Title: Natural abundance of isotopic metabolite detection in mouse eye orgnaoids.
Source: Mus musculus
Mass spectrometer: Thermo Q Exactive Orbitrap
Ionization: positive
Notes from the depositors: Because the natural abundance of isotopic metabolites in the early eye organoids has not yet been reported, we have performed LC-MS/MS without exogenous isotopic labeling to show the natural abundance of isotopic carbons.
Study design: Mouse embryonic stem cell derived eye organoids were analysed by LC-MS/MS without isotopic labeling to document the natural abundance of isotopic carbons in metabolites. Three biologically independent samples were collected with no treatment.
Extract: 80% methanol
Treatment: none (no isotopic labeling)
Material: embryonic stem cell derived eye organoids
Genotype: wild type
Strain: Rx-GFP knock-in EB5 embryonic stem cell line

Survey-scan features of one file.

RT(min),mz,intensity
3.27,153.091,1.5e5
3.27,125.096,1.4e5
3.27,97.065,1.4e5
3.27,310.237,1.4e5
3.27,237.148,1.3e5
3.27,183.101,1.3e5
3.27,197.117,1.2e5
3.27,167.106,1.2e5
3.27,229.143,1.2e5
3.27,225.148,1.1e5
3.27,155.118,1.1e5
3.27,209.117,9.8e4
3.27,99.080,9.8e4
3.27,840.568,8.4e4
3.27,233.159,7.8e4
3.27,157.086,7.0e4
3.27,100.076,6.9e4
3.30,207.134,5.8e5
3.30,360.220,5.7e5
3.30,316.265,5.3e5
3.30,192.102,4.4e5
3.30,190.127,4.0e5
3.30,316.230,3.9e5
3.30,211.133,2.8e5
3.30,246.170,2.7e5
3.30,128.081,2.5e5
3.30,314.269,2.4e5
3.30,271.201,2.3e5
3.30,205.128,2.0e5
3.30,171.101,1.9e5
3.30,320.206,1.8e5
3.30,206.158,1.8e5
3.30,169.086,1.5e5
3.30,115.075,1.4e5
3.30,150.094,1.3e5
3.30,199.107,1.3e5
3.30,177.124,1.0e5
3.30,169.122,1.0e5
3.30,183.138,1.0e5
3.30,102.065,9.7e4
3.30,133.087,9.5e4
3.30,109.101,9.4e4
3.30,161.091,9.2e4
3.33,688.495,3.5e5
3.33,302.214,3.3e5
3.33,283.117,3.3e5
3.33,338.266,2.1e5
3.33,338.178,2.0e5
3.33,284.118,1.6e5
3.33,441.130,1.6e5
3.33,332.206,1.2e5
3.33,127.112,1.1e5
3.33,187.152,6.5e4
3.36,91.058,1.2e5
3.36,164.092,1.1e5
3.36,264.200,8.2e4
3.38,180.102,3.2e5
3.38,207.159,3.1e5
3.38,682.484,2.5e5
3.38,224.185,1.9e5
3.38,685.432,1.7e5
3.38,151.097,1.3e5
3.38,179.139,1.1e5
3.38,702.409,9.8e4
3.38,202.144,9.0e4
3.38,82.048,7.9e4
3.41,401.159,4.0e5
3.41,374.326,3.8e5
3.41,261.102,2.7e5
3.41,158.060,2.3e5
3.41,199.133,1.4e5
3.41,104.107,9.3e4
3.41,176.070,8.7e4
3.41,195.102,7.1e4
3.41,160.107,4.8e4
3.44,240.180,2.7e5
3.44,247.190,2.2e5
3.44,331.209,1.6e5
3.44,309.226,1.5e5
3.44,389.095,1.2e5
3.44,216.196,1.2e5
3.44,132.131,7.8e4
3.44,179.102,6.4e4
3.44,165.102,6.2e4
3.47,223.157,6.7e5
3.47,663.451,5.9e5
3.47,316.320,5.8e5
3.47,721.503,4.9e5
3.47,274.183,3.9e5
3.47,441.151,2.1e5
3.47,701.406,1.9e5
3.47,221.150,1.8e5
3.47,163.133,1.3e5
3.47,336.201,1.2e5
3.47,457.125,1.2e5
3.47,296.172,9.3e4
3.47,198.112,8.9e4
3.47,185.130,8.9e4
3.47,139.075,8.5e4
3.47,87.100,8.0e4
